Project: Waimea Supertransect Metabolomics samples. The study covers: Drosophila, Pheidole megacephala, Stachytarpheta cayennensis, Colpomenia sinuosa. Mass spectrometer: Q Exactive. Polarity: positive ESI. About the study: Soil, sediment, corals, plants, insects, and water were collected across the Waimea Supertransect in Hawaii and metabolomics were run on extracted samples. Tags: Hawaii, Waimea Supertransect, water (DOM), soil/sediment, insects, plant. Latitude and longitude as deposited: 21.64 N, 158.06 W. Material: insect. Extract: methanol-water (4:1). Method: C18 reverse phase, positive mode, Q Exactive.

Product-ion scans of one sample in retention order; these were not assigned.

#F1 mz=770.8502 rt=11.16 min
90.9772:36 158.9642:44 226.9516:100 294.9387:5 362.9265:17 430.9141:10

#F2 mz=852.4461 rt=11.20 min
75.0267:13 77.0422:12 87.0629:11 91.0579:35 105.0734:32 119.0889:14 133.1044:24 147.1198:30 175.1515:13 213.0065:8 214.9862:8 223.1178:7 225.0423:8 229.0011:37 239.0587:10 240.9839:8 254.9630:10 255.0535:14 257.0330:17 268.9800:9 283.0306:10 307.1571:100 325.0765:12 367.1229:11 411.1873:11 467.1973:22 495.2271:42 511.2548:9

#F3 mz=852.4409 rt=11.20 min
75.0268:9 77.0423:18 87.0631:10 91.0580:30 93.0373:9 105.0734:32 119.0889:21 129.1097:9 133.1045:18 147.1198:30 175.1515:13 214.9857:14 229.0015:35 239.0586:11 241.0378:11 255.0538:12 257.0329:20 283.0304:12 297.0436:9 299.0258:10 307.1576:100 325.0786:13 367.1245:15 383.1571:10 411.1859:10 467.1956:23 495.2260:55 511.2566:12

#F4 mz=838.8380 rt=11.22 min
90.9771:30 158.9639:46 226.9512:100 294.9400:3 362.9254:23 430.9129:18

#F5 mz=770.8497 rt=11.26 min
90.9772:32 158.9641:44 226.9514:100 294.9373:5 362.9262:17 430.9133:10

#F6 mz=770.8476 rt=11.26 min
90.9771:37 158.9640:48 226.9513:100 294.9397:3 362.9262:19 430.9141:11

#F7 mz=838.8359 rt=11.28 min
90.9771:29 158.9640:45 226.9514:100 294.9390:4 362.9260:25 430.9136:17

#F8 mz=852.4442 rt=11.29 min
75.0266:10 77.0424:12 91.0579:31 105.0734:34 119.0890:18 129.1097:9 133.1045:22 147.1201:24 175.1520:8 213.0063:11 214.9864:14 229.0013:35 239.0579:10 255.0001:7 255.0534:15 257.0334:13 283.0312:11 283.0850:9 299.0263:7 307.1574:100 325.0771:13 367.1248:12 383.1582:9 411.1874:19 467.1924:20 471.1529:7 495.2269:51 511.2559:7

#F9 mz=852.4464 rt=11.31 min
75.0268:9 77.0424:11 87.0630:9 91.0578:25 105.0733:28 119.0889:9 133.1045:15 147.1202:27 175.1513:9 197.0669:7 213.0059:7 214.9859:11 223.1186:6 229.0017:29 239.0581:7 254.9625:9 255.0535:10 257.0330:15 283.0294:7 297.0114:7 299.0267:9 307.1570:100 325.0763:12 367.1241:7 411.1854:14 467.1963:22 495.2255:48 511.2595:9

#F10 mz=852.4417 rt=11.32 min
75.0269:11 77.0426:15 87.0634:9 91.0581:29 105.0733:26 119.0893:14 133.1048:14 147.1199:35 175.1523:13 213.0081:8 214.9871:16 223.1181:9 225.0432:9 229.0015:43 241.0395:9 254.9640:12 255.0547:12 257.0342:17 267.0895:8 283.0314:14 297.0098:9 297.0441:8 307.1576:100 325.0780:15 409.2075:10 411.1869:12 467.1943:22 495.2266:44

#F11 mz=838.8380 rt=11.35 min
90.9771:28 158.9641:43 226.9514:100 294.9386:3 362.9257:21 430.9138:15

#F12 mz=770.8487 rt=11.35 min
90.9772:37 158.9641:47 226.9515:100 294.9391:4 362.9265:18 430.9135:11

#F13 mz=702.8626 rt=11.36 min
90.9772:41 158.9641:51 226.9514:100 294.9389:5 362.9261:18 430.9128:4

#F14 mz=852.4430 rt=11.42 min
75.0267:8 77.0420:9 87.0630:7 91.0579:25 105.0734:28 119.0888:15 129.1095:5 133.1044:24 147.1196:25 175.1512:7 213.0057:7 214.9867:11 229.0017:39 254.9638:7 255.0528:9 257.0327:14 267.0882:7 283.0309:10 297.0457:6 307.1573:100 325.0785:13 339.0929:6 367.1235:11 411.1851:11 467.1954:20 495.2253:40 511.2565:6 806.6858:5

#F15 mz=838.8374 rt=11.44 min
90.9771:30 158.9641:43 226.9514:100 294.9392:4 362.9259:21 430.9139:15

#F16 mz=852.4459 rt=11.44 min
75.0264:9 77.0423:12 87.0630:8 91.0578:29 93.0370:12 105.0734:40 119.0890:20 133.1046:16 147.1204:26 175.1513:14 214.9855:11 225.0425:12 229.0016:43 239.0588:13 241.0383:9 254.9615:8 255.0536:16 257.0321:18 283.0316:13 299.0265:14 307.1573:100 325.0416:8 325.0781:13 367.1234:14 411.1867:16 467.1961:22 495.2251:63 511.2589:11

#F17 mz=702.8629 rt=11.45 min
90.9771:38 158.9642:49 226.9515:100 294.9389:5 362.9263:18 430.9131:5

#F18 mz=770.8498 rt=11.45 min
90.9772:34 158.9641:50 226.9515:100 294.9383:4 362.9265:23 430.9138:10

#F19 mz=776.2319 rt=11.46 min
91.0579:42 114.0736:5 149.0449:20 167.0553:20 221.0850:3 223.0637:30 225.0428:23 227.0230:4 239.0937:6 268.9778:10 281.0511:16 283.0308:5 285.0096:65 297.0836:7 299.0615:74 324.9879:5 341.0179:9 342.9976:4 344.9755:5 355.0698:100 358.9831:3 359.0283:56 371.1010:27 373.0814:5 415.0355:6 429.0886:24 445.1212:6 503.1066:3

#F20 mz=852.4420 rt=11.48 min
75.0268:12 77.0424:16 87.0631:9 91.0579:37 105.0736:45 119.0887:16 133.1045:22 147.1199:34 175.1516:8 213.0059:6 214.9869:11 223.1186:7 229.0011:34 239.0585:14 254.9623:8 255.0526:9 257.0327:19 283.0309:16 307.1574:100 325.0777:17 367.1239:9 383.1579:8 393.1807:6 409.2058:8 411.1875:18 467.1957:28 495.2249:56 511.2578:11

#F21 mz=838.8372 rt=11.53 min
90.9771:31 158.9640:47 226.9514:100 294.9399:5 362.9261:26 430.9135:17

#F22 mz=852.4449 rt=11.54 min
75.0266:11 77.0426:8 87.0630:8 91.0580:28 93.0369:6 105.0735:29 119.0890:11 129.1096:9 133.1042:22 147.1201:28 158.9639:7 175.1518:17 214.9863:11 223.1177:7 229.0015:44 239.0583:6 241.0375:6 255.0538:11 257.0333:15 283.0307:11 297.0139:6 307.1575:100 325.0780:14 367.1240:15 409.2054:7 411.1887:11 467.1945:20 495.2266:33

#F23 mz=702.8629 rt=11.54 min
90.9771:40 158.9641:50 226.9514:100 294.9384:4 362.9261:18 430.9147:4

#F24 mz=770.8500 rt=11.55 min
90.9771:33 158.9641:49 226.9514:100 294.9388:5 362.9260:19 430.9135:9

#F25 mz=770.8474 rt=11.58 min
90.9769:33 158.9636:44 226.9507:100 294.9384:3 362.9250:19 430.9113:9

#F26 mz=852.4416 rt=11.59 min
75.0265:12 77.0420:11 87.0627:9 91.0575:31 93.0369:11 105.0731:25 119.0887:15 133.1040:14 147.1198:25 158.9638:8 175.1509:8 213.0059:11 214.9859:12 229.0006:34 239.0575:9 247.0124:8 255.0519:8 257.0331:19 283.0289:12 297.0455:7 299.0239:7 307.1569:100 325.0768:12 367.1225:10 411.1878:11 467.1949:24 495.2239:42 511.2586:9

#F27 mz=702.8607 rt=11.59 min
90.9769:38 158.9637:51 226.9509:100 294.9382:4 362.9253:19 430.9133:5

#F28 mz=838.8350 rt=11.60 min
90.9769:28 158.9637:46 226.9508:100 294.9375:4 362.9255:22 430.9128:17 498.8975:2

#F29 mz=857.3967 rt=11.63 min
90.9769:16 91.0571:6 158.9642:11 226.9513:13 556.5708:6 731.0709:6 857.3987:100

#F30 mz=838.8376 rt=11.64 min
90.9771:31 158.9641:43 226.9513:100 294.9382:4 362.9261:23 430.9135:18 498.9005:2
